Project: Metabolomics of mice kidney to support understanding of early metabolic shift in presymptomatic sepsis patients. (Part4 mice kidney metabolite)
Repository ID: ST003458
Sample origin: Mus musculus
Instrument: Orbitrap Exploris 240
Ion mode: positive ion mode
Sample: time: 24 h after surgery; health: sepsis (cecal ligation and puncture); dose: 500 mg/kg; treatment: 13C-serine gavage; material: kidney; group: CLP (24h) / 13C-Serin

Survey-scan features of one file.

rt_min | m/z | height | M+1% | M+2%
7.91 | 281.247 | 1.6e5 | - | -
7.92 | 308.186 | 3.9e5 | - | -
7.92 | 267.195 | 2.4e5 | - | -
7.94 | 202.180 | 7.9e5 | - | -
7.94 | 266.139 | 7.9e5 | - | -
7.94 | 297.204 | 6.8e5 | - | -
7.94 | 210.185 | 2.6e5 | - | -
7.94 | 248.128 | 2.1e5 | - | -
7.94 | 521.992 | 1.6e5 | - | -
7.95 | 620.292 | 1.1e6 | - | -
7.95 | 242.212 | 5.0e5 | - | -
7.97 | 245.100 | 2.1e5 | - | -
7.97 | 173.078 | 1.9e5 | - | -
7.97 | 163.075 | 1.7e5 | - | -
7.97 | 179.143 | 1.5e5 | - | -
7.98 | 81.070 | 1.4e6 | - | -
7.98 | 139.148 | 1.3e6 | - | -
7.98 | 177.127 | 7.7e5 | - | -
7.98 | 309.204 | 6.3e5 | - | -
7.98 | 97.101 | 4.9e5 | - | -
7.98 | 135.080 | 4.2e5 | - | -
7.98 | 179.107 | 3.8e5 | - | -
7.98 | 277.179 | 3.4e5 | - | -
7.98 | 396.274 | 3.2e5 | - | -
7.98 | 205.159 | 2.7e5 | - | -
7.98 | 311.185 | 2.4e5 | - | -
7.98 | 217.143 | 2.2e5 | - | -
7.99 | 249.185 | 6.6e5 | - | -
7.99 | 427.317 | 3.7e5 | - | -
7.99 | 187.148 | 3.2e5 | - | -
7.99 | 207.174 | 1.6e5 | - | -
8.00 | 240.196 | 2.1e5 | - | -
8.01 | 209.154 | 1.3e6 | - | -
8.01 | 225.196 | 1.3e6 | - | -
8.01 | 228.268 | 8.7e5 | - | -
8.01 | 213.149 | 3.3e5 | - | -
8.01 | 285.206 | 2.9e5 | - | -
8.01 | 307.188 | 2.8e5 | - | -
8.01 | 372.244 | 2.6e5 | - | -
8.01 | 213.185 | 2.1e5 | - | -
8.01 | 130.963 | 1.4e5 | - | -
8.02 | 314.850 | 3.2e5 | - | -
8.02 | 181.122 | 2.7e5 | - | -
8.02 | 241.143 | 1.8e5 | - | -
8.02 | 500.380 | 1.7e5 | - | -
8.02 | 153.127 | 1.5e5 | - | -
8.03 | 295.190 | 4.7e5 | - | -
8.03 | 318.281 | 4.0e5 | - | -
8.03 | 446.239 | 3.8e5 | - | -
8.03 | 447.347 | 1.8e5 | - | -
8.03 | 313.077 | 1.6e5 | - | -
8.04 | 198.185 | 5.6e5 | - | -
8.04 | 369.384 | 2.5e5 | - | -
8.05 | 196.170 | 1.9e5 | - | -
8.07 | 288.290 | 9.9e5 | 19 | -
8.07 | 361.327 | 7.7e5 | - | -
8.07 | 227.201 | 7.1e5 | - | -
8.07 | 384.275 | 3.7e5 | - | -
8.07 | 319.175 | 3.6e5 | - | -
8.07 | 223.169 | 3.4e5 | - | -
8.07 | 210.185 | 2.9e5 | - | -
8.07 | 341.305 | 2.9e5 | - | -
8.07 | 258.206 | 2.2e5 | - | -
8.07 | 217.106 | 2.0e5 | - | -
8.07 | 288.225 | 1.7e5 | - | -
8.08 | 437.194 | 8.6e5 | - | -
8.08 | 119.086 | 8.0e5 | - | -
8.08 | 446.254 | 7.7e5 | - | -
8.08 | 376.298 | 6.9e5 | - | -
8.08 | 460.270 | 4.4e5 | - | -
8.08 | 184.170 | 3.9e5 | - | -
8.08 | 281.138 | 3.9e5 | - | -
8.08 | 173.154 | 3.9e5 | - | -
8.08 | 453.167 | 3.0e5 | - | -
8.08 | 167.091 | 1.7e5 | - | -
8.08 | 141.102 | 1.7e5 | - | -
8.09 | 219.138 | 7.1e5 | - | -
8.09 | 359.316 | 5.5e5 | - | -
8.09 | 620.364 | 4.0e5 | - | -
8.09 | 353.266 | 3.2e5 | - | -
8.09 | 271.188 | 3.1e5 | - | -
8.09 | 117.091 | 2.1e5 | - | -
8.09 | 115.112 | 2.1e5 | - | -
8.10 | 189.073 | 1.5e6 | - | -
8.10 | 254.211 | 4.2e5 | - | -
8.10 | 272.222 | 3.2e5 | - | -
8.10 | 174.128 | 1.6e5 | - | -
8.11 | 230.248 | 8.1e5 | - | -
8.11 | 214.253 | 4.5e5 | - | -
8.11 | 217.122 | 4.4e5 | - | -
8.11 | 225.091 | 2.5e5 | - | -
8.11 | 258.279 | 2.1e5 | - | -
8.12 | 283.188 | 3.1e5 | - | -
8.12 | 225.128 | 2.2e5 | - | -
8.12 | 243.195 | 1.7e5 | - | -
8.13 | 129.055 | 8.3e5 | - | -
8.13 | 189.112 | 7.6e5 | - | -
8.13 | 430.347 | 5.2e5 | - | -
8.13 | 253.180 | 4.5e5 | - | -
8.13 | 143.070 | 4.1e5 | - | -
8.13 | 331.217 | 3.6e5 | - | -
8.13 | 111.044 | 2.9e5 | - | -
8.13 | 226.217 | 1.7e5 | - | -
8.14 | 249.146 | 9.7e5 | - | -
8.14 | 706.328 | 5.3e5 | 35 | -
8.14 | 135.117 | 4.4e5 | - | -
8.14 | 177.127 | 3.9e5 | - | -
8.14 | 377.301 | 3.4e5 | - | -
8.14 | 200.237 | 3.2e5 | - | -
8.14 | 253.141 | 3.0e5 | - | -
8.14 | 149.132 | 2.9e5 | - | -
8.14 | 194.115 | 2.1e5 | - | -
8.14 | 283.175 | 1.5e5 | - | -
8.15 | 221.117 | 1.4e6 | - | -
8.15 | 278.209 | 1.3e6 | 14 | -
8.15 | 277.180 | 9.3e5 | - | -
8.15 | 310.235 | 8.8e5 | - | -
8.15 | 201.127 | 4.2e5 | - | -
8.15 | 294.206 | 3.6e5 | - | -
8.15 | 153.127 | 3.0e5 | - | -
8.15 | 219.174 | 2.7e5 | - | -
8.15 | 239.201 | 1.9e5 | - | -
8.15 | 299.162 | 1.6e5 | - | -
8.15 | 278.888 | 1.6e5 | - | -
8.15 | 272.258 | 1.6e5 | - | -
8.16 | 290.269 | 1.0e6 | - | -
8.16 | 135.080 | 9.1e5 | - | -
8.16 | 149.096 | 4.2e5 | - | -
8.16 | 102.128 | 1.5e5 | - | -
8.18 | 387.194 | 3.5e5 | - | -
8.18 | 85.065 | 1.5e5 | - | -
8.19 | 256.264 | 1.9e5 | - | -
8.21 | 451.354 | 3.3e5 | - | -
8.21 | 252.172 | 1.6e5 | - | -
8.22 | 347.125 | 1.5e6 | 21 | -
8.22 | 311.128 | 5.3e5 | - | -
8.22 | 223.075 | 3.9e5 | - | -
8.22 | 363.099 | 2.5e5 | - | -
8.22 | 356.186 | 2.4e5 | - | -
8.22 | 217.162 | 2.0e5 | - | -
8.22 | 123.055 | 1.4e5 | - | -
8.23 | 230.248 | 5.2e5 | - | -
8.23 | 237.079 | 2.1e5 | - | -
8.24 | 149.023 | 1.3e6 | 8 | -
8.24 | 177.055 | 6.9e5 | - | -
8.24 | 163.039 | 4.3e5 | - | -
8.24 | 129.127 | 3.1e5 | - | -
8.24 | 711.440 | 1.9e5 | - | -
8.25 | 239.162 | 1.2e6 | - | -
8.25 | 263.081 | 5.6e5 | - | -
8.25 | 203.143 | 3.7e5 | - | -
8.25 | 288.922 | 1.6e5 | - | -
8.25 | 114.066 | 1.6e5 | - | -
8.26 | 111.117 | 9.9e5 | - | -
8.26 | 304.300 | 7.6e5 | 24 | -
8.26 | 229.143 | 7.3e5 | - | -
8.26 | 558.351 | 4.9e5 | - | -
8.26 | 99.008 | 3.6e5 | - | -
8.26 | 342.170 | 2.5e5 | - | -
8.26 | 343.209 | 2.1e5 | - | -
8.26 | 173.078 | 1.8e5 | - | -
8.26 | 121.101 | 1.7e5 | - | -
8.27 | 491.309 | 1.4e6 | 58 | -
8.27 | 337.075 | 1.4e6 | - | -
8.27 | 315.093 | 1.3e6 | 24 | -
8.27 | 249.183 | 1.1e6 | - | -
8.27 | 224.062 | 1.1e6 | - | -
8.27 | 299.062 | 9.8e5 | - | -
8.27 | 332.120 | 9.3e5 | - | -
8.27 | 225.061 | 8.0e5 | - | -
8.27 | 299.078 | 4.7e5 | - | -
8.27 | 432.885 | 4.3e5 | - | -
8.27 | 200.173 | 1.6e5 | - | -
8.29 | 288.253 | 1.4e6 | - | -
8.29 | 469.296 | 1.3e6 | 49 | -
8.29 | 447.283 | 1.0e6 | - | -
8.29 | 298.082 | 7.6e5 | - | -
8.29 | 268.227 | 7.5e5 | - | -
8.29 | 744.453 | 6.5e5 | - | -
8.29 | 788.479 | 6.2e5 | - | -
8.29 | 832.506 | 5.1e5 | - | -
8.29 | 430.888 | 5.0e5 | - | -
8.29 | 425.270 | 4.5e5 | - | -
8.29 | 876.531 | 4.0e5 | - | -
8.29 | 454.868 | 2.9e5 | - | -
8.29 | 225.043 | 2.8e5 | - | -
8.29 | 452.870 | 2.6e5 | - | -
8.29 | 428.892 | 2.4e5 | - | -
8.29 | 225.185 | 1.5e5 | - | -
8.30 | 700.427 | 5.2e5 | 38 | -
8.30 | 656.401 | 4.6e5 | - | -
8.30 | 290.209 | 2.6e5 | - | -
8.30 | 439.353 | 1.7e5 | - | -
8.31 | 243.195 | 2.1e5 | - | -
8.32 | 325.201 | 4.9e5 | - | -
8.32 | 689.427 | 4.6e5 | 89 | -
8.32 | 567.364 | 2.6e5 | - | -
8.32 | 711.942 | 1.9e5 | - | -
8.33 | 645.401 | 1.4e6 | 74 | -
8.33 | 667.414 | 9.3e5 | 72 | -
8.33 | 185.154 | 4.0e5 | - | -
8.33 | 167.143 | 3.2e5 | - | -
8.33 | 149.132 | 2.0e5 | - | -
8.33 | 279.195 | 2.0e5 | - | -
8.33 | 267.157 | 1.9e5 | - | -
8.34 | 209.190 | 1.0e6 | - | -
8.34 | 135.117 | 5.3e5 | - | -
8.34 | 153.127 | 4.2e5 | - | -
8.34 | 265.157 | 3.1e5 | - | -
8.35 | 191.179 | 1.0e6 | - | -
8.35 | 237.185 | 2.7e5 | - | -
8.35 | 683.294 | 1.7e5 | - | -
8.35 | 222.113 | 1.6e5 | - | -
8.35 | 183.174 | 1.6e5 | - | -
8.36 | 97.076 | 1.2e6 | - | -
8.36 | 294.206 | 1.1e6 | - | -
8.36 | 272.258 | 7.9e5 | - | -
8.36 | 920.558 | 7.1e5 | 53 | -
8.36 | 310.201 | 6.2e5 | - | -
8.36 | 221.117 | 4.7e5 | - | -
8.36 | 337.272 | 4.4e5 | - | -
8.36 | 964.585 | 3.8e5 | - | -
8.36 | 460.781 | 3.1e5 | - | -
8.36 | 277.180 | 2.8e5 | - | -
8.36 | 438.770 | 2.6e5 | - | -
8.37 | 832.506 | 1.4e6 | 52 | 18
8.37 | 876.532 | 1.1e6 | 54 | -
8.37 | 211.169 | 4.5e5 | - | -
8.37 | 304.894 | 4.5e5 | - | -
8.37 | 119.034 | 4.4e5 | - | -
8.37 | 416.756 | 3.1e5 | - | -
8.37 | 392.243 | 2.8e5 | - | -
8.37 | 307.248 | 2.6e5 | - | -
8.37 | 344.228 | 1.6e5 | - | -
8.38 | 231.159 | 1.5e6 | 11 | -
8.38 | 403.257 | 8.2e5 | 42 | -
8.38 | 175.096 | 8.2e5 | - | -
8.38 | 101.023 | 5.0e5 | - | -
8.38 | 269.173 | 4.5e5 | - | -
8.38 | 436.269 | 4.2e5 | - | -
8.38 | 698.264 | 2.5e5 | - | -
8.38 | 394.743 | 2.4e5 | - | -
8.38 | 157.086 | 1.9e5 | - | -
8.39 | 568.348 | 1.3e6 | 34 | -
8.39 | 524.322 | 1.1e6 | 35 | -
8.39 | 480.296 | 6.3e5 | - | -
8.42 | 367.257 | 3.8e5 | - | -
8.43 | 86.060 | 3.0e5 | - | -
8.43 | 330.227 | 3.0e5 | - | -
8.43 | 296.222 | 2.0e5 | - | -
8.43 | 415.212 | 1.5e5 | - | -
8.44 | 256.191 | 4.7e5 | - | -
8.44 | 183.102 | 4.5e5 | - | -
8.44 | 135.080 | 3.1e5 | - | -
8.44 | 165.091 | 2.2e5 | - | -
8.44 | 685.436 | 1.5e5 | - | -
8.45 | 310.201 | 8.0e5 | - | -
8.45 | 205.159 | 6.0e5 | - | -
8.45 | 368.301 | 3.9e5 | - | -
8.45 | 315.157 | 2.1e5 | - | -
8.45 | 265.180 | 2.1e5 | - | -
8.46 | 198.185 | 1.4e6 | - | -
8.46 | 179.064 | 1.5e5 | - | -
8.47 | 301.249 | 5.4e5 | - | -
8.47 | 289.194 | 2.4e5 | - | -
8.48 | 291.196 | 9.9e5 | 21 | -
8.48 | 331.188 | 9.2e5 | 18 | -
8.48 | 165.055 | 3.5e5 | - | -
8.48 | 253.143 | 2.7e5 | - | -
8.48 | 307.248 | 2.3e5 | - | -
8.48 | 197.081 | 2.2e5 | - | -
8.48 | 347.162 | 1.6e5 | - | -
8.49 | 240.232 | 6.6e5 | - | -
8.50 | 186.185 | 3.3e5 | - | -
8.50 | 293.175 | 1.5e5 | - | -
8.52 | 280.248 | 7.5e5 | - | -
8.52 | 263.222 | 4.4e5 | - | -
8.53 | 221.117 | 1.3e6 | 13 | -
8.53 | 238.144 | 6.8e5 | - | -
8.53 | 315.136 | 4.2e5 | - | -
8.53 | 320.243 | 3.9e5 | - | -
8.53 | 294.206 | 3.5e5 | - | -
8.54 | 367.246 | 2.1e5 | - | -
8.54 | 327.253 | 1.4e5 | - | -
8.55 | 230.211 | 3.8e5 | - | -
8.56 | 253.214 | 2.5e5 | - | -
8.60 | 241.216 | 1.7e5 | - | -
8.61 | 235.169 | 1.3e6 | 17 | -
8.61 | 256.300 | 8.8e5 | 17 | -
8.64 | 255.232 | 1.6e5 | - | -
8.64 | 452.322 | 1.5e5 | - | -
8.65 | 247.167 | 2.0e5 | - | -
8.66 | 337.247 | 1.9e5 | - | -
8.67 | 267.157 | 8.5e5 | - | -
8.67 | 189.112 | 6.9e5 | - | -
8.67 | 129.055 | 6.0e5 | - | -
8.68 | 316.321 | 2.1e5 | - | -
8.69 | 337.235 | 5.2e5 | - | -
8.69 | 332.280 | 4.8e5 | - | -
8.69 | 297.243 | 4.7e5 | - | -
8.69 | 279.232 | 4.3e5 | - | -
8.69 | 315.253 | 3.3e5 | - | -
8.69 | 633.507 | 2.4e5 | - | -
8.70 | 382.296 | 5.2e5 | - | -
8.70 | 404.278 | 1.4e5 | - | -
8.71 | 315.264 | 7.4e5 | 22 | -
8.71 | 181.159 | 1.7e5 | - | -
8.71 | 425.775 | 1.4e5 | 72 | -
8.71 | 133.086 | 1.4e5 | - | -
8.73 | 186.185 | 2.4e5 | - | -
8.73 | 330.300 | 1.5e5 | - | -
8.74 | 288.253 | 2.7e5 | - | -
8.76 | 219.174 | 4.3e5 | - | -
8.76 | 279.204 | 3.1e5 | - | -
8.76 | 163.075 | 3.1e5 | - | -
8.77 | 161.096 | 5.3e5 | - | -
8.77 | 212.201 | 4.3e5 | - | -
8.77 | 98.984 | 3.7e5 | - | -
8.77 | 211.109 | 3.1e5 | - | -
8.77 | 177.127 | 3.0e5 | - | -
8.77 | 332.292 | 1.7e5 | - | -
8.78 | 170.118 | 2.5e5 | - | -
8.78 | 660.309 | 2.5e5 | - | -
8.78 | 331.284 | 2.3e5 | - | -
8.78 | 313.274 | 1.5e5 | - | -
8.78 | 308.900 | 1.5e5 | - | -
8.78 | 371.315 | 1.4e5 | - | -
8.79 | 145.967 | 1.9e5 | - | -
8.79 | 155.047 | 1.8e5 | - | -
8.80 | 856.674 | 3.2e5 | - | -
8.80 | 172.153 | 2.4e5 | - | -
8.81 | 203.086 | 1.5e6 | - | -
8.81 | 93.628 | 1.2e6 | - | -
8.81 | 824.626 | 1.0e6 | - | -
8.81 | 94.180 | 1.0e6 | - | -
8.81 | 93.853 | 9.2e5 | - | -
8.81 | 91.849 | 8.4e5 | - | -
8.81 | 412.335 | 7.6e5 | - | -
8.81 | 413.320 | 7.4e5 | - | -
8.81 | 107.588 | 5.7e5 | - | -
8.81 | 457.358 | 5.2e5 | - | -
8.81 | 878.547 | 5.0e5 | - | -
8.81 | 94.292 | 4.9e5 | - | -
8.81 | 673.397 | 4.3e5 | - | -
8.81 | 497.272 | 4.2e5 | - | -
8.81 | 638.450 | 3.0e5 | - | -
8.81 | 153.091 | 1.9e5 | - | -
8.81 | 186.149 | 1.8e5 | - | -
8.81 | 299.258 | 1.7e5 | - | -
8.82 | 315.301 | 1.4e6 | - | -
8.82 | 451.276 | 1.3e6 | 26 | -
8.82 | 213.149 | 9.6e5 | - | -
8.82 | 868.656 | 7.9e5 | - | -
8.82 | 657.427 | 6.7e5 | 92 | -
8.82 | 581.232 | 5.9e5 | 37 | -
8.82 | 513.245 | 5.9e5 | - | -
8.82 | 316.321 | 5.9e5 | - | -
8.82 | 901.533 | 5.3e5 | - | -
8.82 | 613.169 | 5.1e5 | - | -
8.82 | 427.328 | 4.4e5 | - | -
8.82 | 394.303 | 4.0e5 | - | -
8.82 | 499.265 | 3.7e5 | - | -
8.82 | 839.640 | 3.4e5 | - | -
8.82 | 341.278 | 3.1e5 | - | -
8.82 | 635.152 | 3.1e5 | - | -
8.82 | 271.238 | 2.5e5 | - | -
8.82 | 336.931 | 2.3e5 | - | -
8.82 | 678.339 | 1.7e5 | - | -
8.82 | 136.022 | 1.6e5 | - | -
8.82 | 131.961 | 1.5e5 | - | -
8.82 | 116.071 | 1.5e5 | - | -
8.83 | 778.597 | 6.8e5 | - | -
8.83 | 267.172 | 5.7e5 | - | -
8.83 | 503.290 | 5.2e5 | - | -
8.83 | 474.354 | 4.1e5 | - | -
8.83 | 445.365 | 3.1e5 | - | -
8.83 | 119.959 | 1.8e5 | - | -
8.84 | 257.211 | 1.3e6 | 21 | -
8.84 | 366.285 | 9.9e5 | - | -
8.84 | 349.259 | 7.4e5 | - | -
8.84 | 248.258 | 6.4e5 | - | -
8.84 | 603.214 | 2.5e5 | - | -
8.84 | 304.248 | 2.0e5 | - | -
8.84 | 192.972 | 1.7e5 | - | -
8.85 | 387.214 | 7.5e5 | - | -
8.85 | 310.201 | 3.4e5 | - | -
8.85 | 681.997 | 1.6e5 | - | -
8.86 | 335.126 | 1.4e6 | - | -
8.86 | 310.310 | 1.2e6 | 25 | -
8.86 | 265.216 | 5.0e5 | - | -
8.86 | 239.070 | 3.2e5 | - | -
8.86 | 351.100 | 3.0e5 | - | -
8.86 | 380.301 | 2.5e5 | - | -
8.86 | 227.201 | 2.2e5 | - | -
8.86 | 344.186 | 1.6e5 | - | -
8.88 | 195.102 | 5.9e5 | - | -
8.88 | 177.091 | 2.3e5 | - | -
8.89 | 266.209 | 1.4e6 | 16 | -
8.89 | 269.248 | 5.6e5 | 21 | -
8.89 | 223.096 | 4.0e5 | - | -
